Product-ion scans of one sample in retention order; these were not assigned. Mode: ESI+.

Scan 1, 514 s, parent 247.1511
m/z 83.028   46 | 107.031   60 | 124.060   999 | 125.062   51 | 148.062   253 | 165.091   120 | 189.090   21.

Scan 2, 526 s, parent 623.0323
m/z 158.942   90 | 274.921   56 | 289.929   76 | 329.947   65 | 331.941   113 | 351.950   108 | 393.962   274 | 395.967   61 | 413.971   150 | 415.969   104 | 455.983   194 | 457.977   68 | 475.989   255 | 477.987   359 | 540.004   999 | 541.010   128 | 558.015   297 | 623.030   994.

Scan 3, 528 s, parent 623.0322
m/z 158.941   95 | 226.933   84 | 289.929   80 | 331.941   152 | 351.948   74 | 353.946   84 | 393.962   243 | 413.971   172 | 415.961   138 | 455.980   213 | 457.977   71 | 475.986   261 | 477.985   404 | 540.002   999 | 541.003   127 | 558.015   340 | 620.704   77 | 623.031   988.

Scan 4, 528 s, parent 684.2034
m/z 149.021   164 | 158.940   147 | 167.033   146 | 221.064   202 | 225.025   296 | 239.079   405 | 284.996   191 | 297.267   162 | 299.050   290 | 311.284   218 | 341.011   186 | 355.059   518 | 356.061   186 | 359.018   999 | 360.017   277 | 361.017   211 | 429.082   470 | 430.084   199.

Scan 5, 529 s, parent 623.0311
m/z 125.964   84 | 226.933   78 | 269.920   53 | 289.928   80 | 331.944   128 | 333.935   53 | 351.949   114 | 393.961   170 | 413.972   129 | 415.966   140 | 455.981   227 | 457.979   62 | 475.988   158 | 477.985   297 | 540.005   999 | 541.005   104 | 558.017   262 | 623.031   926.

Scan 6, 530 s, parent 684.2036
m/z 149.021   203 | 167.034   173 | 221.065   153 | 225.026   365 | 239.078   538 | 240.079   138 | 284.996   327 | 297.268   133 | 299.050   238 | 311.281   181 | 341.008   397 | 342.011   150 | 355.060   500 | 356.061   186 | 359.019   999 | 360.017   304 | 429.082   382 | 430.086   290.

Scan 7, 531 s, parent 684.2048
m/z 149.020   184 | 167.032   154 | 221.066   249 | 225.026   413 | 239.078   452 | 284.997   254 | 299.048   207 | 311.283   291 | 341.007   276 | 343.000   139 | 355.061   620 | 356.063   257 | 357.060   209 | 359.019   999 | 360.019   329 | 418.984   136 | 429.084   804 | 430.083   349.

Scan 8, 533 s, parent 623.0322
m/z 158.941   71 | 226.932   81 | 287.934   83 | 289.929   82 | 331.944   108 | 351.949   93 | 352.934   70 | 393.966   227 | 413.970   136 | 415.964   188 | 455.982   186 | 457.979   67 | 475.989   228 | 477.982   302 | 540.004   999 | 541.004   93 | 558.011   230 | 623.031   890.

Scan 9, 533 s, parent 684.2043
m/z 167.033   168 | 221.068   284 | 225.027   393 | 226.934   196 | 239.078   482 | 284.996   203 | 297.267   144 | 299.053   226 | 311.285   193 | 341.006   346 | 355.061   473 | 356.059   251 | 357.061   151 | 359.019   999 | 360.020   296 | 361.019   154 | 429.081   437 | 682.634   140.

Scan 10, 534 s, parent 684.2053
m/z 149.021   316 | 167.032   349 | 225.025   392 | 226.936   257 | 239.075   332 | 284.999   224 | 297.267   216 | 299.051   356 | 311.283   482 | 341.007   358 | 355.060   621 | 356.062   285 | 359.019   999 | 360.021   231 | 361.018   223 | 429.081   342 | 430.084   200 | 431.078   197.

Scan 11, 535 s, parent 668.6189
m/z 158.940   143 | 207.938   43 | 226.934   241 | 283.249   999 | 284.255   175 | 285.260   59 | 309.266   54 | 311.283   977 | 312.285   191 | 665.424   49 | 668.620   338.

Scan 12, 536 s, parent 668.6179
m/z 90.945   80 | 158.940   210 | 196.972   41 | 205.022   58 | 226.934   423 | 283.250   981 | 284.254   276 | 309.271   82 | 311.283   999 | 312.288   189 | 665.418   41 | 666.603   97 | 668.621   431.

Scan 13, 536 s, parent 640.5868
m/z 158.940   231 | 196.974   125 | 216.905   50 | 226.935   62 | 255.217   429 | 256.218   81 | 283.249   999 | 284.256   209 | 285.253   61 | 311.283   374 | 312.287   92 | 640.587   368.

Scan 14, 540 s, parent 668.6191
m/z 90.944   63 | 158.943   136 | 196.973   40 | 218.898   44 | 226.935   391 | 283.249   892 | 284.253   151 | 309.266   45 | 311.282   999 | 312.286   213 | 313.295   56 | 348.978   38 | 668.620   313.

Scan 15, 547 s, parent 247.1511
m/z 83.027   41 | 107.031   89 | 124.060   999 | 125.062   58 | 148.063   248 | 165.090   111 | 189.092   24.

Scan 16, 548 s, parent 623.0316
m/z 289.928   60 | 290.914   54 | 331.944   98 | 351.951   115 | 373.955   78 | 393.964   199 | 395.961   49 | 413.970   127 | 415.966   114 | 455.982   165 | 457.973   74 | 475.989   229 | 477.984   345 | 478.984   59 | 540.004   999 | 541.002   64 | 558.015   324 | 623.032   912.

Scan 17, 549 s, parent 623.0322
m/z 331.943   126 | 351.951   134 | 393.963   228 | 395.958   53 | 413.971   194 | 415.965   134 | 455.982   259 | 457.981   85 | 475.990   219 | 477.986   457 | 478.976   49 | 540.003   999 | 541.006   84 | 558.015   340 | 623.032   921.

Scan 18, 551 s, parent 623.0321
m/z 125.964   51 | 289.931   59 | 290.916   45 | 331.943   104 | 351.950   73 | 373.952   59 | 393.964   231 | 413.970   152 | 415.966   168 | 455.981   179 | 457.981   68 | 475.989   199 | 477.984   352 | 540.004   999 | 541.010   65 | 558.014   313 | 559.023   48 | 623.032   895.

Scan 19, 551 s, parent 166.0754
m/z 83.027   137 | 120.054   145 | 123.064   80 | 124.060   999 | 125.047   52 | 148.061   53.

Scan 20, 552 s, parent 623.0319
m/z 287.935   42 | 289.929   79 | 331.943   115 | 351.951   69 | 353.948   41 | 393.963   194 | 395.959   45 | 413.970   120 | 415.967   152 | 455.983   174 | 457.980   46 | 475.991   243 | 477.986   368 | 478.980   43 | 540.004   999 | 541.006   82 | 558.015   332 | 623.031   934.

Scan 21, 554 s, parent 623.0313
m/z 216.905   47 | 226.936   52 | 289.931   99 | 331.945   65 | 333.940   46 | 351.952   96 | 353.947   78 | 393.965   252 | 413.970   134 | 415.967   131 | 455.982   198 | 457.977   63 | 475.991   287 | 477.983   416 | 540.004   999 | 541.007   107 | 558.015   328 | 623.032   960.

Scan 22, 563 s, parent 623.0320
m/z 125.964   55 | 289.932   58 | 291.927   44 | 331.942   107 | 333.940   47 | 351.950   84 | 393.965   216 | 413.970   155 | 415.964   122 | 455.983   190 | 457.979   75 | 475.990   196 | 477.986   345 | 478.982   45 | 540.004   999 | 541.006   99 | 558.015   337 | 623.032   921.

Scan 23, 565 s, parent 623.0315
m/z 269.923   48 | 287.934   46 | 289.931   76 | 329.948   47 | 331.942   148 | 333.938   47 | 351.950   87 | 393.964   231 | 413.970   133 | 415.967   146 | 455.982   205 | 457.980   61 | 475.989   203 | 477.986   394 | 540.004   999 | 541.007   103 | 558.015   338 | 623.032   866.

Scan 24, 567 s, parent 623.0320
m/z 289.931   63 | 291.925   51 | 331.943   113 | 333.938   50 | 351.950   82 | 353.947   51 | 393.964   224 | 395.961   51 | 413.971   99 | 415.966   148 | 455.983   188 | 457.980   61 | 475.991   238 | 477.985   373 | 540.004   999 | 541.007   97 | 558.015   311 | 623.032   792.

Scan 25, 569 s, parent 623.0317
m/z 287.935   42 | 289.929   57 | 291.927   49 | 331.943   116 | 351.951   81 | 353.947   46 | 393.964   171 | 413.971   131 | 415.966   126 | 455.982   166 | 457.978   64 | 475.989   207 | 477.985   374 | 478.984   42 | 540.003   974 | 541.006   97 | 558.016   313 | 623.032   999.

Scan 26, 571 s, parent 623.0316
m/z 269.924   43 | 289.928   61 | 331.944   139 | 351.950   82 | 353.945   57 | 373.955   46 | 393.963   206 | 413.970   140 | 415.965   128 | 455.983   199 | 457.980   58 | 475.990   226 | 477.985   358 | 478.983   45 | 540.004   999 | 541.004   116 | 558.014   335 | 623.031   907.

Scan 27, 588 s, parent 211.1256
m/z 70.030   584 | 72.009   86 | 86.064   230 | 98.030   743 | 104.983   85 | 110.032   116 | 114.061   165 | 122.997   254 | 132.982   110 | 134.997   175 | 138.102   579 | 148.989   100 | 153.041   116 | 154.050   999 | 155.056   114 | 155.130   91 | 183.128   370 | 211.125   687.

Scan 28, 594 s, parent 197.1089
m/z 70.030   499 | 72.046   115 | 98.030   505 | 100.045   215 | 106.978   79 | 107.017   56 | 111.999   122 | 124.085   447 | 124.991   73 | 137.048   71 | 141.112   83 | 148.986   67 | 149.919   77 | 153.042   150 | 154.050   999 | 155.057   67 | 169.111   308 | 197.110   329.

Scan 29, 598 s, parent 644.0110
m/z 197.110   34 | 211.123   59 | 622.032   113 | 644.010   999.

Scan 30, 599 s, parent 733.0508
m/z 115.008   55 | 130.974   91 | 148.988   61 | 166.999   38 | 377.007   142 | 386.014   26 | 602.023   38 | 622.031   284 | 623.033   49 | 644.011   999 | 645.016   127 | 646.019   21.

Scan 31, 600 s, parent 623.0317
m/z 269.923   41 | 289.932   61 | 331.943   117 | 351.951   71 | 353.946   43 | 393.963   217 | 395.959   47 | 413.970   142 | 415.966   140 | 455.982   178 | 457.979   62 | 475.989   212 | 477.984   360 | 540.004   999 | 541.008   83 | 558.015   330 | 623.032   931.

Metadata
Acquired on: impact HD
Study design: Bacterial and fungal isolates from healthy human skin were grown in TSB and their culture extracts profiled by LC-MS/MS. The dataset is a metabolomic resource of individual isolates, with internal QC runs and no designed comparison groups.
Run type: pooled QC
Title: Human Skin Microbiome Isolates
